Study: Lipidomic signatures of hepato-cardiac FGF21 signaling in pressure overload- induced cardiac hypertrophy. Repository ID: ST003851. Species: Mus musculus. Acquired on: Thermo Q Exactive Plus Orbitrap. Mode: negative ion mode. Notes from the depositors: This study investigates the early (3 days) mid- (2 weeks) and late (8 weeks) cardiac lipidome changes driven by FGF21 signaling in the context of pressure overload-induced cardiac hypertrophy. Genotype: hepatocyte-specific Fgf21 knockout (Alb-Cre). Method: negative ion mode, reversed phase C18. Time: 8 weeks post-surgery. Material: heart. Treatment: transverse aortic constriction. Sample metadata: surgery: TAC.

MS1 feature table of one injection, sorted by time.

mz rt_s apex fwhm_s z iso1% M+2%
178.8576 7 1.2e5 4 - - -
178.8577 10 1.2e5 5 - - -
218.8772 10 1.2e5 8 - - -
210.8479 10 6.4e4 10 - - -
161.8928 14 3.4e5 5 - - -
178.8577 15 1.3e5 9 - - -
161.8928 17 3.3e5 8 - - -
216.8531 20 2.7e5 16 - - -
210.8478 20 7.9e4 5 - - -
218.8772 22 1.6e5 11 - - -
216.8531 24 2.4e5 2 - - -
178.8576 24 1.0e5 2 - - -
202.8571 25 1.1e5 2 - - -
158.0810 26 2.4e5 4 - - -
178.8554 31 3.9e5 7 - - -
211.8463 31 3.7e5 9 - - -
168.8350 31 3.4e5 13 - - -
172.8290 31 2.7e5 9 - - -
216.8476 31 2.4e5 11 - - -
152.8853 31 2.2e5 21 - - -
218.8243 31 2.1e5 7 - - -
210.8463 31 2.0e5 9 - - -
151.8884 31 8.5e4 21 - - -
238.9314 33 3.1e5 12 - - -
192.9279 33 1.4e5 9 - - -
531.0121 33 1.1e5 11 - - -
243.0773 33 9.6e4 10 - - -
226.9654 35 2.7e5 6 - - -
200.9392 35 2.2e5 12 - - -
219.8779 37 3.2e5 8 - - -
187.0965 37 3.1e5 8 - - -
171.0651 37 3.1e5 6 - - -
184.8629 37 2.5e5 22 - - -
173.0807 37 1.9e5 9 - - -
178.8872 37 1.8e5 10 - - -
228.8533 37 1.4e5 15 - - -
175.8877 37 1.2e5 15 - - -
180.8894 37 7.7e4 10 - - -
198.8635 39 3.6e5 38 - - -
157.8841 39 2.8e5 73 - - -
218.8772 39 2.2e5 23 - - -
173.0294 39 8.8e4 9 - - -
201.1123 39 7.0e4 12 - - -
202.8622 39 6.8e4 15 - - -
243.9528 39 6.4e4 6 - - -
289.9494 41 3.0e5 7 - - -
307.9073 41 1.6e5 10 - - -
176.8583 41 1.3e5 31 - - -
175.9676 41 1.0e5 9 - - -
306.9096 41 8.3e4 12 - - -
249.8258 41 6.3e4 6 - - -
306.9396 42 1.4e5 9 - - -
243.1599 42 8.7e4 5 - - -
314.8686 42 7.2e4 7 - - -
209.1539 42 6.5e4 3 - - -
253.1445 42 6.4e4 4 - - -
192.9579 43 2.0e5 14 - - -
324.8979 43 1.1e5 11 - - -
223.1333 43 8.9e4 6 - - -
407.1564 44 3.5e5 3 - - -
237.1128 44 1.5e5 4 - - -
311.2230 44 9.9e4 7 - - -
307.1586 44 6.6e4 4 - - -
639.1533 46 2.1e5 3 - - -
297.1465 46 9.8e4 7 - - -
263.0149 47 5.9e4 8 - - -
201.8486 47 5.9e4 46 - - -
323.1689 48 6.5e4 9 - - -
325.1809 48 1.4e5 9 - - -
313.2387 48 1.4e5 6 - - -
309.1748 48 1.4e5 4 - - -
666.0608 48 8.1e4 4 - - -
314.8689 48 6.5e4 12 - - -
333.8566 49 3.6e5 37 - - -
174.8598 49 2.9e5 8 - - -
421.2273 49 2.8e5 3 - - -
194.0813 49 2.5e5 4 - - -
335.8566 49 2.4e5 39 - - -
279.1636 49 9.6e4 5 - - -
341.8881 49 9.0e4 15 - - -
239.8171 49 5.9e4 27 - - -
209.9483 50 1.3e5 16 - - -
337.8560 50 6.0e4 35 - - -
190.8583 50 1.4e5 13 - - -
586.3156 50 1.4e5 4 1 48 -
353.2009 50 1.3e5 5 - - -
208.0971 50 1.2e5 3 - - -
192.8554 50 7.2e4 26 - - -
251.2016 51 7.1e4 3 - - -
239.1650 51 7.7e4 3 - - -
397.2271 51 7.4e4 3 - - -
332.8559 52 2.5e5 36 - - -
172.0967 52 2.2e5 20 - - -
295.2280 52 1.5e5 4 - - -
484.3284 52 8.5e4 3 - - -
441.2532 52 6.5e4 3 - - -
244.9037 53 9.6e4 33 - - -
562.3155 53 9.3e4 5 - - -
293.1796 54 2.2e5 5 - - -
326.1841 54 1.1e5 8 - - -
576.2431 55 9.6e4 6 - - -
753.1308 55 6.2e4 5 - - -
240.9904 55 5.8e4 11 - - -
611.1910 56 1.3e5 6 - - -
610.1935 56 1.2e5 6 - - -
353.2161 56 8.2e4 7 - - -
355.0203 58 7.7e4 8 - - -
528.3097 58 6.6e4 4 - - -
538.3157 58 1.5e5 5 - - -
713.2606 58 7.0e4 6 - - -
208.8483 58 5.7e4 18 - - -
614.3473 59 1.9e5 4 1 27 -
712.2622 59 7.8e4 5 - - -
253.2173 59 5.9e4 3 - - -
337.2063 60 1.4e5 3 - - -
368.9997 60 5.8e4 22 - - -
422.3283 61 2.9e5 3 - - -
504.3101 62 1.5e5 7 1 31 -
526.2944 62 1.2e5 3 - - -
297.2437 62 1.2e5 5 - - -
528.2735 62 9.1e4 4 - - -
367.2318 62 6.2e4 8 - - -
279.2332 63 3.5e5 5 - - -
514.3200 63 2.8e5 6 1 20 -
488.3046 63 2.7e5 4 1 32 -
218.8773 63 1.5e5 32 - - -
526.3153 63 9.9e4 4 - - -
468.3336 63 7.7e4 5 - - -
678.3090 63 7.2e4 6 1 43 -
534.2164 63 6.3e4 2 - - -
155.8858 64 2.6e5 10 - - -
245.8946 64 2.4e5 23 - - -
198.9034 64 2.1e5 25 - - -
590.3471 64 1.9e5 5 1 26 -
210.8478 64 9.1e4 3 - - -
381.2324 64 7.5e4 4 - - -
536.2997 64 2.2e5 5 1 31 -
250.1447 65 6.3e4 8 - - -
623.1587 67 1.6e5 4 - - -
249.1494 68 9.8e4 4 - - -
737.1365 68 9.0e4 5 - - -
680.3786 68 7.8e4 5 - - -
242.8163 68 5.7e4 35 - - -
158.8919 69 3.3e5 8 - - -
564.2041 69 2.0e5 5 - - -
567.2015 69 2.0e5 4 - - -
613.2067 69 1.6e5 4 - - -
612.2093 69 1.5e5 3 - - -
532.2660 69 1.1e5 4 - - -
566.2037 69 1.1e5 3 - - -
243.9529 69 6.7e4 15 - - -
465.0181 70 7.6e4 21 - - -
210.8479 70 7.1e4 7 - - -
351.2216 70 7.0e4 4 - - -
341.8848 70 6.0e4 12 - - -
176.8581 71 6.1e4 12 - - -
159.8836 72 2.6e5 5 - - -
161.8928 73 3.6e5 12 - - -
624.3522 73 1.7e5 6 1 31 -
959.6120 73 1.0e5 6 1 51 -
839.6193 73 7.1e4 7 - - -
840.6218 73 6.7e4 6 - - -
271.0012 73 6.1e4 16 - - -
224.9950 73 6.0e4 13 - - -
413.0259 73 6.0e4 13 - - -
859.5882 74 3.1e5 5 1 62 21
255.2329 74 3.0e5 4 - - -
688.2619 74 2.7e5 4 - - -
689.2598 74 2.5e5 5 1 46 -
530.3023 74 1.8e5 4 - - -
557.3211 74 1.8e5 7 - - -
321.2204 74 1.7e5 13 - - -
762.6007 74 1.2e5 6 - - -
608.3188 74 1.1e5 7 - - -
643.2544 74 8.1e4 4 - - -
212.9973 74 6.9e4 14 - - -
333.0183 74 6.4e4 7 - - -
323.0136 75 8.2e4 11 - - -
183.8550 76 5.9e4 30 - - -
184.8887 76 3.8e5 6 - - -
281.2488 77 2.2e5 5 1 23 -
584.3577 80 1.5e5 4 1 22 -
178.8577 80 1.5e5 17 - - -
207.8778 80 1.2e5 27 - - -
390.2691 80 1.1e5 4 - - -
381.1961 80 9.8e4 4 - - -
478.2942 81 2.9e5 4 1 27 -
210.8478 81 8.1e4 9 - - -
335.8567 82 2.0e5 27 - - -
450.3595 82 9.9e4 4 - - -
228.8534 82 7.7e4 23 - - -
524.3360 83 1.1e5 5 1 24 -
164.8943 83 3.4e5 32 - - -
334.8556 86 3.5e5 27 - - -
338.8580 86 2.0e5 27 - - -
526.3517 86 1.9e5 5 1 22 -
176.8583 86 8.6e4 17 - - -
494.3256 86 6.1e4 4 - - -
459.2944 86 6.1e4 7 - - -
436.2838 87 3.5e5 5 1 21 -
466.2941 90 1.2e5 3 1 23 -
217.8776 91 2.8e5 27 - - -
218.8772 91 1.3e5 3 - - -
210.8479 91 8.7e4 9 - - -
184.8887 92 3.7e5 28 - - -
159.8837 92 2.8e5 26 - - -
462.2996 92 1.7e5 4 1 29 -
195.8543 92 6.6e4 26 - - -
236.8414 92 5.8e4 25 - - -
161.8928 92 3.4e5 3 - - -
198.9034 96 3.0e5 27 - - -
171.8842 96 1.5e5 26 - - -
218.8773 96 1.3e5 20 - - -
176.8584 98 6.5e4 6 - - -
245.8242 99 3.9e5 27 - - -
330.8576 99 2.8e5 27 - - -
341.8845 99 8.2e4 23 - - -
173.8813 99 6.2e4 24 - - -
620.3576 99 6.0e4 4 - - -
178.8578 99 1.5e5 6 - - -
219.8748 99 9.3e4 23 - - -
652.3838 100 1.5e5 5 1 27 -
377.1432 100 8.1e4 4 - - -
283.2645 101 1.0e5 7 - - -
820.2155 101 7.5e4 4 - - -
212.9973 101 6.4e4 36 - - -
161.8928 102 3.2e5 10 - - -
682.3399 102 3.0e5 6 1 42 -
859.5882 102 3.0e5 5 1 57 -
717.2915 102 2.6e5 6 1 39 -
716.2935 102 2.5e5 6 - - -
558.3336 102 1.8e5 6 - - -
636.3500 102 1.1e5 6 1 33 -
671.2863 102 7.7e4 4 - - -
560.3312 102 6.3e4 3 - - -
762.6009 102 6.3e4 6 - - -
158.0810 103 3.6e5 88 1 9 -
585.3522 103 1.9e5 5 1 33 -
508.3306 103 1.7e5 4 - - -
509.3340 103 1.0e5 3 - - -
839.6191 103 8.8e4 4 1 54 -
564.3314 105 1.4e5 6 1 34 -
594.3784 106 6.9e4 5 - - -
210.8478 107 7.8e4 15 - - -
427.1586 108 1.4e5 4 - - -
443.1535 108 9.8e4 3 - - -
198.8635 109 2.7e5 6 - - -
327.2336 109 1.5e5 4 - - -
211.8492 111 6.8e4 28 - - -
218.8771 113 1.2e5 3 - - -
504.1507 115 3.8e5 4 - - -
501.1517 115 3.6e5 4 - - -
159.8837 115 2.9e5 20 1 15 -
150.8883 115 2.7e5 5 - - -
506.1506 115 2.6e5 4 - - -
667.5330 115 2.4e5 4 1 40 -
445.1904 115 2.1e5 3 - - -
429.1954 115 2.1e5 4 - - -
503.1498 115 2.0e5 4 - - -
164.8879 115 1.5e5 5 - - -
152.8853 115 1.3e5 6 - - -
177.9074 115 1.3e5 6 - - -
244.9035 115 1.2e5 8 - - -
341.0043 115 7.9e4 8 - - -
160.9726 115 7.4e4 7 - - -
196.8781 115 5.8e4 8 - - -
161.8928 116 3.4e5 20 - - -
161.8882 116 1.1e5 5 - - -
176.8583 116 9.3e4 18 - - -
473.2829 116 9.1e4 5 - - -
243.9089 116 6.8e4 7 - - -
178.8577 117 1.4e5 11 - - -
419.0330 117 6.1e4 8 - - -
725.6424 117 5.7e4 9 - - -
419.1538 117 6.8e4 3 - - -
337.0297 117 5.7e4 14 - - -
403.1586 118 8.7e4 4 - - -
210.8478 119 6.9e4 6 - - -
218.8772 120 1.4e5 8 - - -
330.8576 122 2.7e5 24 - - -
582.3783 123 2.3e5 7 1 31 -
554.3832 123 8.5e4 6 - - -
178.8577 126 1.5e5 9 - - -
379.1589 127 3.9e5 4 1 18 -
158.0810 127 2.7e5 13 - - -
395.1535 127 2.5e5 4 1 17 -
457.1133 127 1.2e5 4 - - -
611.0707 127 1.1e5 5 - - -
454.1139 127 9.6e4 3 - - -
451.1150 127 9.5e4 4 - - -
455.1127 127 9.4e4 3 1 48 -
176.8583 127 8.1e4 6 - - -
180.9723 135 1.4e5 9 - - -
176.8582 135 7.7e4 6 - - -
174.9550 137 2.0e5 150 - - -
178.8577 137 1.8e5 22 - - -
569.3662 137 8.6e4 4 - - -
210.8479 139 9.7e4 18 - - -
244.9035 140 7.6e4 5 - - -
228.8533 142 7.2e4 81 - - -
184.8887 144 3.9e5 7 - - -
206.9719 144 1.3e5 32 - - -
337.8559 145 7.6e4 33 - - -
180.9724 149 1.4e5 13 - - -
596.3940 149 1.3e5 7 1 33 -
218.8773 149 1.4e5 31 - - -
161.8928 151 3.6e5 44 - - -
176.8582 151 8.2e4 12 - - -
244.9035 151 7.3e4 8 - - -
178.8577 152 1.4e5 15 - - -
366.8073 152 6.9e4 59 - - -
215.0092 153 3.3e5 103 - - -
212.9973 153 5.8e4 17 - - -
178.9767 155 9.4e4 34 - - -
218.8771 155 1.2e5 14 - - -
441.2037 158 1.9e5 5 1 28 -
436.1320 161 1.1e5 4 - - -
359.8461 161 1.1e5 9 - - -
433.1327 161 9.4e4 4 - - -
434.1314 161 8.7e4 4 - - -
430.1337 161 8.1e4 4 - - -
358.8484 161 7.6e4 6 - - -
435.1330 161 6.5e4 4 - - -
433.1133 162 1.5e5 4 - - -
431.1123 162 1.4e5 3 - - -
430.1139 162 1.1e5 4 - - -
427.1148 162 1.0e5 4 - - -
860.5917 162 8.5e4 8 - - -
587.0711 162 7.4e4 5 - - -
324.8946 162 6.8e4 21 - - -
435.1155 162 6.6e4 3 - - -
560.0521 162 5.9e4 4 - - -
176.8583 163 6.6e4 12 - - -
236.9953 163 6.4e4 18 - - -
154.9913 163 6.2e4 16 - - -
437.0236 164 6.8e4 24 - - -
178.8576 165 1.4e5 5 - - -
176.8583 165 7.6e4 14 - - -
365.0248 165 6.0e4 17 - - -
197.8557 166 1.9e5 8 - - -
162.8872 166 1.5e5 8 - - -
226.9086 166 1.2e5 15 - - -
341.8578 166 1.1e5 14 - - -
166.8900 166 1.0e5 8 - - -
163.8885 166 9.8e4 7 - - -
314.8658 166 8.1e4 9 - - -
193.8785 166 6.0e4 12 - - -
240.9112 168 3.7e5 7 - - -
274.8960 168 3.4e5 7 - - -
201.9399 168 3.4e5 18 - - -
202.8563 168 3.4e5 7 - - -
573.1470 168 3.2e5 5 - - -
171.8842 168 3.2e5 102 - - -
265.1481 168 2.9e5 6 - - -
184.8629 168 2.8e5 7 - - -
156.9798 168 2.7e5 6 - - -
177.9074 168 2.6e5 6 - - -
259.9009 168 2.5e5 7 - - -
745.6109 168 2.4e5 7 1 58 -
557.1518 168 2.3e5 5 1 29 -
164.8879 168 2.1e5 7 - - -
859.5880 168 2.0e5 5 - - -
340.2037 168 1.9e5 13 - - -
151.8884 168 1.8e5 5 - - -
227.9066 168 1.8e5 99 - - -
342.8556 168 1.7e5 14 - - -
195.8543 168 1.7e5 7 - - -
217.8533 168 1.7e5 8 - - -
197.8514 168 1.5e5 99 - - -
762.6005 168 1.4e5 5 - - -
243.9528 168 1.4e5 5 - - -
161.8882 168 1.3e5 8 - - -
279.1636 168 1.2e5 5 - - -
170.8321 168 1.0e5 6 - - -
256.9063 168 9.7e4 7 - - -
293.1797 168 9.5e4 7 - - -
182.9183 168 9.2e4 8 - - -
209.8220 168 9.1e4 7 - - -
196.8780 168 7.9e4 7 - - -
241.9114 168 7.5e4 5 - - -
185.8631 168 7.5e4 6 - - -
172.8293 168 7.0e4 7 - - -
202.8583 168 7.0e4 7 - - -
469.0297 168 6.9e4 17 - - -
353.2011 168 6.7e4 10 - - -
246.8949 168 6.0e4 7 - - -
483.0091 168 5.9e4 27 - - -
161.9124 170 3.1e5 7 - - -
397.1692 170 3.1e5 5 - - -
183.9162 170 2.4e5 92 - - -
325.1809 170 1.7e5 14 1 23 41
473.2827 170 1.5e5 7 - - -
160.8876 170 9.9e4 9 - - -
199.8637 170 9.5e4 7 - - -
168.8351 170 7.5e4 7 - - -
309.1747 170 7.4e4 8 - - -
275.8959 170 6.4e4 9 - - -
218.8772 171 1.1e5 7 - - -
214.8586 171 6.8e4 10 - - -
421.0118 171 5.9e4 17 - - -
